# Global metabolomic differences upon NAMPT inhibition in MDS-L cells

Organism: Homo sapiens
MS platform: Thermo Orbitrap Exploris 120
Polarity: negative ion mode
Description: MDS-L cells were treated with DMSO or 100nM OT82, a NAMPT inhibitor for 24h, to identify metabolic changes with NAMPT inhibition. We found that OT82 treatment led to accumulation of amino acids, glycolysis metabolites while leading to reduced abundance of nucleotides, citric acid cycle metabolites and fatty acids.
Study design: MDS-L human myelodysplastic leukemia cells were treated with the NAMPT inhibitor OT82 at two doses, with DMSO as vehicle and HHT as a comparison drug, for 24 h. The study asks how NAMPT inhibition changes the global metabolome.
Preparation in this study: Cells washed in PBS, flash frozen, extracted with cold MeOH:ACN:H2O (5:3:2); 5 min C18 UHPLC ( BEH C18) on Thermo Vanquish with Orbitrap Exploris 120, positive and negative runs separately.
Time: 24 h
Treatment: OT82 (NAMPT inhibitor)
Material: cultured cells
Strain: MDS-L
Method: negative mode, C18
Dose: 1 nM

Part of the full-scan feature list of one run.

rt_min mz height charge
2.32 426.188 1.9e5 1
2.32 408.269 1.5e5 -
2.32 670.300 1.3e5 -
2.32 443.259 1.1e5 -
2.32 843.518 1.1e5 -
2.32 527.198 9.8e4 -
2.32 196.028 7.0e4 -
2.32 176.884 6.2e4 -
2.32 387.294 6.1e4 -
2.32 225.796 4.8e4 -
2.32 481.115 4.4e4 -
2.32 598.371 3.7e4 -
2.33 392.309 3.0e5 -
2.33 446.242 2.3e5 -
2.33 130.944 1.9e5 -
2.33 298.156 1.6e5 -
2.33 485.271 1.0e5 -
2.33 160.868 7.1e4 -
2.33 433.335 6.5e4 -
2.33 561.438 6.2e4 -
2.33 331.140 5.6e4 -
2.33 510.263 5.2e4 -
2.33 398.258 5.2e4 -
2.33 147.019 4.6e4 -
2.33 83.025 2.6e5 -
2.33 424.274 8.0e4 -
2.33 80.002 5.5e4 -
2.33 117.056 5.4e4 -
2.33 80.965 3.6e4 -
2.33 134.866 4.2e5 -
2.33 312.172 3.8e5 -
2.33 593.373 3.1e5 -
2.33 512.362 2.8e5 -
2.33 441.263 2.7e5 1
2.33 397.226 1.8e5 -
2.33 588.342 1.7e5 -
2.33 341.270 1.3e5 -
2.33 869.533 1.2e5 -
2.33 507.191 1.1e5 -
2.33 417.172 9.1e4 -
2.33 474.388 8.6e4 -
2.33 310.178 8.4e4 -
2.33 307.159 8.2e4 -
2.33 229.145 7.0e4 -
2.33 617.482 7.0e4 -
2.33 293.212 6.7e4 -
2.33 369.259 6.6e4 -
2.33 345.155 6.1e4 -
2.33 564.250 5.5e4 -
2.33 725.492 4.9e4 -
2.34 629.998 1.9e5 -
2.34 159.942 8.2e4 -
2.34 298.247 6.4e4 -
2.34 128.942 5.0e4 -
2.34 125.900 3.8e5 -
2.34 515.450 2.2e5 1
2.34 491.359 8.5e4 -
2.34 685.463 7.7e4 -
2.34 115.921 7.1e4 -
2.34 100.926 6.3e4 -
2.34 587.238 4.8e4 -
2.34 234.820 3.2e4 -
2.35 120.032 1.5e5 -
2.35 227.093 8.7e4 -
2.35 285.098 5.8e4 -
2.35 299.259 5.7e4 -
2.35 277.051 5.4e4 -
2.35 98.025 4.6e4 -
2.35 297.244 3.5e5 -
2.35 450.297 6.2e4 -
2.35 712.486 5.7e4 -
2.35 212.979 5.2e4 -
2.35 316.779 4.2e4 -
2.36 166.994 2.2e5 -
2.36 241.217 1.0e5 -
2.36 136.893 9.2e4 -
2.36 245.067 6.3e4 -
2.36 116.910 4.9e4 -
2.36 116.947 4.1e4 -
2.36 99.926 3.9e5 -
2.36 469.283 2.3e5 -
2.36 568.982 1.8e5 -
2.36 604.959 1.7e5 -
2.36 606.956 1.5e5 -
2.36 194.049 8.2e4 -
2.36 513.238 6.3e4 -
2.36 116.963 4.6e4 -
2.36 242.176 4.5e4 -
2.36 207.106 3.7e4 -
2.37 423.074 1.9e5 -
2.37 256.846 1.6e5 -
2.37 629.003 7.7e4 -
2.37 169.051 5.8e4 -
2.37 671.297 5.1e4 -
2.37 71.014 3.5e4 -
2.37 136.863 3.7e5 -
2.37 133.992 1.2e5 -
2.37 159.942 1.1e5 -
2.37 466.310 6.8e4 -
2.37 699.980 6.0e4 -
2.37 82.029 3.8e4 -
2.37 313.176 3.3e4 -
2.37 526.203 2.7e5 -
2.37 207.012 5.9e4 -
2.37 320.190 5.7e4 -
2.37 809.517 3.9e4 -
2.37 155.866 3.3e4 -
2.38 313.165 1.2e5 -
2.38 158.871 1.2e5 -
2.38 611.329 1.0e5 1
2.38 343.177 6.6e4 -
2.38 68.014 5.6e4 -
2.38 129.976 5.1e4 -
2.38 417.211 5.0e4 -
2.38 515.282 4.5e4 -
2.38 266.151 3.0e5 -
2.38 236.096 2.3e5 -
2.38 589.336 1.7e5 -
2.38 527.253 1.0e5 -
2.38 565.246 8.8e4 -
2.38 673.012 8.1e4 -
2.38 368.289 5.8e4 -
2.38 596.348 5.0e4 -
2.38 138.890 3.7e4 -
2.39 645.993 2.1e5 -
2.39 329.288 2.0e5 -
2.39 408.269 1.0e5 -
2.39 670.038 9.4e4 -
2.39 590.267 7.0e4 -
2.39 223.170 6.8e4 -
2.39 126.936 6.5e4 -
2.39 201.113 5.6e4 -
2.39 149.945 4.6e4 -
2.39 329.161 4.0e4 -
2.39 113.989 5.8e4 -
2.39 289.093 4.2e4 -
2.40 564.344 3.9e5 1
2.40 367.285 1.8e5 -
2.40 171.832 3.6e4 -
2.40 99.926 3.2e5 -
2.40 87.009 2.8e5 -
2.40 189.041 1.1e5 -
2.40 327.254 8.8e4 -
2.40 287.114 8.5e4 -
2.40 311.259 8.4e4 -
2.40 521.387 6.6e4 -
2.40 126.905 6.3e4 -
2.40 308.198 5.9e4 -
2.40 199.098 5.8e4 -
2.40 137.987 5.8e4 -
2.40 116.952 5.3e4 -
2.40 369.268 5.0e4 -
2.40 285.098 4.9e4 -
2.40 261.098 4.8e4 -
2.40 392.284 4.0e4 -
2.40 340.000 3.9e4 -
2.40 599.507 3.7e4 -
2.40 237.099 3.2e4 -
2.41 129.019 1.5e5 -
2.41 779.517 6.2e4 -
2.41 217.108 5.4e4 -
2.41 155.071 4.4e4 -
2.41 243.124 4.4e4 -
2.41 116.893 4.4e4 -
2.41 227.129 4.1e4 -
2.41 301.093 3.8e4 -
2.41 473.283 3.5e4 -
2.41 271.082 6.0e4 -
2.41 417.172 5.4e4 -
2.41 303.109 4.9e4 -
2.41 614.563 4.4e4 -
2.41 243.160 4.3e4 -
2.42 211.170 3.4e5 1
2.42 819.518 3.3e5 1
2.42 250.145 3.2e5 -
2.42 541.466 1.4e5 1
2.42 287.994 1.2e5 -
2.42 283.228 1.1e5 -
2.42 344.170 1.1e5 -
2.42 199.007 9.6e4 -
2.42 152.002 9.2e4 -
2.42 159.030 7.0e4 -
2.42 301.129 6.6e4 -
2.42 470.287 6.4e4 -
2.42 539.326 5.3e4 -
2.42 171.030 5.3e4 -
2.42 135.043 5.0e4 -
2.42 425.258 4.9e4 -
2.42 447.236 4.7e4 -
2.42 368.193 4.1e4 -
2.42 687.578 3.9e4 -
2.42 136.991 3.4e4 -
2.42 393.296 1.1e5 -
2.42 194.906 8.9e4 -
2.42 441.253 8.1e4 -
2.42 551.362 7.7e4 -
2.42 472.258 7.4e4 -
2.42 586.531 6.6e4 -
2.42 404.328 6.5e4 -
2.42 481.302 6.5e4 -
